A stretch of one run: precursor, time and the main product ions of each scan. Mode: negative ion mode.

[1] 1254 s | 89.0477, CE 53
71.0139/100 | 87.0093/91

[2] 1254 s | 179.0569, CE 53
50.3824/75 | 57.4290/90 | 57.9754/90 | 62.9996/88 | 99.1894/86 | 156.2933/100 | 162.7127/89

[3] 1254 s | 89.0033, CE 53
71.0140/100 | 87.0094/53

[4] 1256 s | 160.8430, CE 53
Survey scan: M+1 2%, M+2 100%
59.0136/16 | 73.0297/17 | 116.0024/13 | 136.8254/15 | 137.8568/14 | 137.9854/16 | 160.8433/100

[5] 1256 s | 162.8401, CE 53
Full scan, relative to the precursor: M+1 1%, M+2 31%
52.5471/14 | 58.4636/15 | 63.1777/13 | 68.7937/16 | 69.3247/16 | 81.9983/16 | 83.3428/18 | 86.5244/17 | 90.7590/17 | 108.3211/17 | 162.8400/100

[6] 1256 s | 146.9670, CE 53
61.9883/100 | 87.9260/7 | 89.0250/9 | 90.9720/5 | 98.0340/4 | 127.9660/4

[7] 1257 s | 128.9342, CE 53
51.2345/31 | 55.6273/29 | 71.6957/31 | 80.4060/32 | 84.0593/31 | 84.9438/100 | 87.8759/35 | 102.6366/31 | 106.3510/33

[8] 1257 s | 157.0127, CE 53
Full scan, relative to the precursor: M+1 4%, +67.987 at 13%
58.9074/16 | 60.5944/21 | 74.8507/20 | 89.0252/100 | 91.9198/19 | 103.7077/19 | 140.5788/19 | 153.4794/18

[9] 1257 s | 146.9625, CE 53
58.9588/3 | 61.9882/100 | 87.9257/4 | 89.0251/7

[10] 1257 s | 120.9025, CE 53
58.3272/80 | 60.3072/100 | 65.5919/80 | 82.9260/96

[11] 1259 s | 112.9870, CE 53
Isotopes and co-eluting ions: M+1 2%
58.9057/7 | 68.9958/100 | 73.0110/6 | 86.9933/6

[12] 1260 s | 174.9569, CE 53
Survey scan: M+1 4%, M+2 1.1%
90.9721/53 | 91.8682/5 | 118.9675/97 | 146.9624/100 | 174.9577/8

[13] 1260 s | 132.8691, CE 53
50.5399/7 | 57.6221/8 | 58.3415/8 | 59.7349/9 | 70.0788/8 | 92.4615/9 | 121.4922/10 | 132.8693/100

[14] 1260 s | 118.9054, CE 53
50.6980/85 | 57.3534/81 | 57.3856/81 | 58.2204/78 | 78.0387/100 | 94.0699/88

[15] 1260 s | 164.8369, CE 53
52.9167/32 | 53.5901/36 | 56.1523/39 | 63.2597/39 | 63.6880/33 | 67.5413/40 | 76.7827/44 | 87.6537/39 | 89.9795/45 | 106.4636/43 | 164.8373/100

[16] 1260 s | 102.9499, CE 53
56.9079/39 | 59.0137/100 | 71.0943/40 | 87.9259/38

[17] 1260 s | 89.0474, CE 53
71.0139/100 | 87.0093/78

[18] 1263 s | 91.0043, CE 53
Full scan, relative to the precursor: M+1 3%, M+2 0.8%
50.6652/83 | 54.0129/81 | 54.5106/85 | 56.0217/77 | 74.3603/100

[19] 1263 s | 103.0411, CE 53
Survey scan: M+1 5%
57.0342/43 | 59.0136/100 | 73.0296/48 | 97.1055/21 | 103.0410/53

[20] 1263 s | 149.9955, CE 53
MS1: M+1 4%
82.4817/89 | 85.2052/90 | 91.2117/100 | 125.8734/97 | 130.6048/91

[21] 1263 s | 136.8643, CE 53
84.9601/20 | 91.9749/20 | 93.0353/100 | 136.8640/77

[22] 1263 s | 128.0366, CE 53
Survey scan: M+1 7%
60.0096/82 | 67.9166/76 | 68.9308/90 | 69.9293/90 | 86.9529/98 | 95.1074/95 | 128.0372/100

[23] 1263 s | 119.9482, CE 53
55.5138/14 | 60.9236/16 | 61.9882/100 | 64.3542/16 | 93.7992/19 | 96.8117/20 | 106.2815/19 | 117.9242/16

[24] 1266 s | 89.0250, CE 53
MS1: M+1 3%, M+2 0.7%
71.0139/3 | 87.0094/2 | 89.0251/100

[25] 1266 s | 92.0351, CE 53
68.5072/5 | 74.4201/6 | 92.0351/100

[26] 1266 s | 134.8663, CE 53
64.0327/8 | 89.0251/13 | 117.8431/9 | 132.1185/8 | 134.8669/100

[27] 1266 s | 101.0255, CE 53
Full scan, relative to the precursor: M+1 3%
59.0655/93 | 61.9199/89 | 73.0294/88 | 88.0312/91 | 101.0247/100

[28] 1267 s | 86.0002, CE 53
66.4760/56 | 69.9608/54 | 78.1873/60 | 86.0001/100

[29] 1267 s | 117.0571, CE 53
66.0066/30 | 73.0296/44 | 74.8791/30 | 91.9754/41 | 99.9267/100 | 117.0571/37

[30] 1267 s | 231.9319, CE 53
61.1250/71 | 61.9176/68 | 94.5858/81 | 131.5985/100 | 156.6177/76 | 170.1912/84

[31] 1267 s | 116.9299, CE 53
66.9819/40 | 84.0396/41 | 99.9269/100 | 116.9299/74

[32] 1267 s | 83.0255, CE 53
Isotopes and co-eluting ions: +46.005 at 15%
57.0694/71 | 58.6939/61 | 71.1294/66 | 79.9225/61 | 83.0254/100

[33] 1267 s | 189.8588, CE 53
70.5473/67 | 84.9654/77 | 87.2810/76 | 111.8442/85 | 117.6440/79 | 119.7449/73 | 129.3788/99 | 145.5080/100 | 175.3841/85 | 181.9892/87

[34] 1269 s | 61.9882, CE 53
61.9883/100

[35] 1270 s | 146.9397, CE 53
61.9883/100 | 68.0790/3 | 85.0310/4 | 87.9260/5 | 89.0253/8 | 102.9501/9 | 109.9826/5 | 121.0139/4

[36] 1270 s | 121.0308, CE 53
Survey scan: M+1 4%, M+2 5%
69.0804/21 | 82.8570/22 | 121.0308/100

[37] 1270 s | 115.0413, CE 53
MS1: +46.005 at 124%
63.0631/77 | 85.6894/100

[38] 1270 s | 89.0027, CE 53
71.0139/100 | 87.0093/56

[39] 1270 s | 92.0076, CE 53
82.2705/100

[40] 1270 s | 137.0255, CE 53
92.9218/29 | 93.0355/100 | 123.1594/31

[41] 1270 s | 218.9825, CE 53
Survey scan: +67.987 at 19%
52.2723/100 | 57.9652/99 | 61.4308/83 | 77.9030/94 | 87.8336/78 | 179.5641/94

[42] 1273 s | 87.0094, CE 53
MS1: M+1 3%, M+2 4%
57.8766/32 | 60.1054/27 | 74.7926/25 | 87.0094/100

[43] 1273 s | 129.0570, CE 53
79.2590/21 | 84.9438/100 | 96.1437/23

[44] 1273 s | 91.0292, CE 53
64.2753/29 | 69.5349/31 | 91.0293/100

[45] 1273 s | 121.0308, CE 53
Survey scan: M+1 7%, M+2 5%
61.9882/100 | 70.9905/39 | 75.8509/40 | 79.2826/39 | 80.1235/40 | 94.0304/68

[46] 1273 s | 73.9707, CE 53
54.3760/100 | 54.8768/92

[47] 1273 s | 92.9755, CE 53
51.8092/57 | 54.8520/55 | 58.2576/60 | 65.0144/100 | 84.5842/69

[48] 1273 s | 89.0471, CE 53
71.0139/100 | 87.0094/55

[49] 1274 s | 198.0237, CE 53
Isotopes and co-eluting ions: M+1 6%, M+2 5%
53.1796/84 | 109.2370/81 | 193.5144/100

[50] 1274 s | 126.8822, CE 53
67.0149/22 | 80.8673/26 | 82.9466/100 | 84.0499/34

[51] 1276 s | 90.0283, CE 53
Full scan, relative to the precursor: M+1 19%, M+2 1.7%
54.9930/5 | 60.3548/6 | 71.1235/5 | 90.0284/100

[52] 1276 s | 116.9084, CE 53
73.0298/29 | 91.9754/24 | 99.9270/100

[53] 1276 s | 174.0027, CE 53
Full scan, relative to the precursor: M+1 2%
60.9338/6 | 61.9883/100 | 69.9610/5

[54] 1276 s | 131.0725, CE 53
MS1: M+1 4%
80.0508/67 | 85.0663/100 | 91.9761/88 | 131.0727/89

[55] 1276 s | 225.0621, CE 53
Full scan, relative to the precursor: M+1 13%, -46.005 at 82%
112.4514/84 | 116.8224/85 | 153.9801/77 | 174.4612/100 | 204.4391/90

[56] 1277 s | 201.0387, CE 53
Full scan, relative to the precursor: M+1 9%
54.4716/18 | 55.6727/17 | 66.5140/19 | 74.7993/17 | 77.8613/22 | 89.0250/100 | 127.8389/21

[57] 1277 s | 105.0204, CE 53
51.7313/75 | 52.2226/70 | 65.8429/100 | 66.3026/86 | 71.4473/85 | 88.5596/97

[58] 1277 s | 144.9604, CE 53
53.4004/64 | 53.6679/74 | 56.1033/65 | 67.3858/71 | 72.6744/79 | 75.3101/85 | 77.3941/83 | 80.5656/76 | 91.9763/100 | 93.6596/78 | 106.4674/78 | 111.1301/77

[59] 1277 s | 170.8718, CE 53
55.0181/83 | 60.4601/95 | 79.1762/94 | 91.1022/100

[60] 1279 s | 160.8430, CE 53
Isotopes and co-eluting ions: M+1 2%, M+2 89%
56.9873/14 | 73.0295/20 | 102.0777/16 | 122.1033/18 | 160.8429/100

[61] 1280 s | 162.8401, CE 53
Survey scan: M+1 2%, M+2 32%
50.7441/15 | 67.6727/13 | 68.1026/12 | 71.3930/13 | 72.1061/14 | 82.7781/12 | 85.7771/16 | 89.2721/14 | 112.3910/16 | 162.8401/100

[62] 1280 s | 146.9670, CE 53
61.9882/100 | 89.0250/7 | 100.9468/4 | 102.9497/4 | 118.9676/5

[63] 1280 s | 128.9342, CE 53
50.8733/37 | 54.1955/36 | 54.5044/35 | 66.1771/35 | 70.5724/41 | 74.5991/38 | 80.7475/38 | 84.9437/100 | 88.3719/47 | 89.1407/35 | 93.0657/38 | 96.2129/40 | 99.9766/36 | 115.1879/34

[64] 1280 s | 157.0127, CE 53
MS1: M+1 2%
50.9551/10 | 63.6958/11 | 89.0250/100 | 89.7700/15 | 118.2170/14 | 129.3914/14 | 137.1853/13

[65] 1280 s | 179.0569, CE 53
51.7154/63 | 57.9757/100 | 89.3368/76

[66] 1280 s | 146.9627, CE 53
61.9882/100 | 82.9303/4 | 102.9499/5 | 119.0960/4

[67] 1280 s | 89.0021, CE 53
71.0140/100 | 72.9931/16 | 87.0094/73

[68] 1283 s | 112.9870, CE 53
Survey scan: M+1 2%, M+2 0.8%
66.5572/6 | 68.9959/100 | 107.3880/7

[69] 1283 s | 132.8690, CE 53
56.6186/9 | 57.6093/10 | 99.1085/13 | 116.0155/12 | 132.8691/100

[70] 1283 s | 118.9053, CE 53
53.6773/70 | 56.5376/74 | 61.6643/72 | 68.1354/74 | 69.2842/76 | 84.1791/77 | 97.4396/100 | 97.4709/93 | 101.6176/80

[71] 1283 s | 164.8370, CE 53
52.2214/72 | 65.5979/85 | 148.6792/93 | 164.8370/100

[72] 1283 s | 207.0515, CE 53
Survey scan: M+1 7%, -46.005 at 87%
52.7124/62 | 56.8062/71 | 56.9591/69 | 57.7227/81 | 59.7520/67 | 81.9105/83 | 95.6737/83 | 117.3415/100

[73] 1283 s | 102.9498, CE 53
57.0343/32 | 59.0137/100 | 62.0443/28 | 62.9541/28 | 73.0297/39

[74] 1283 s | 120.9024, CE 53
50.6269/75 | 60.3754/70 | 74.1391/71 | 80.0906/74 | 82.1154/79 | 90.6470/74 | 112.3238/100 | 113.7705/72

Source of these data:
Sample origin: Rattus norvegicus
Acquired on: Thermo Q Exactive Orbitrap
Material: serum
Treatment: vehicle (saline)
Health: control (group housed)
Time: 3 weeks treatment
Sample: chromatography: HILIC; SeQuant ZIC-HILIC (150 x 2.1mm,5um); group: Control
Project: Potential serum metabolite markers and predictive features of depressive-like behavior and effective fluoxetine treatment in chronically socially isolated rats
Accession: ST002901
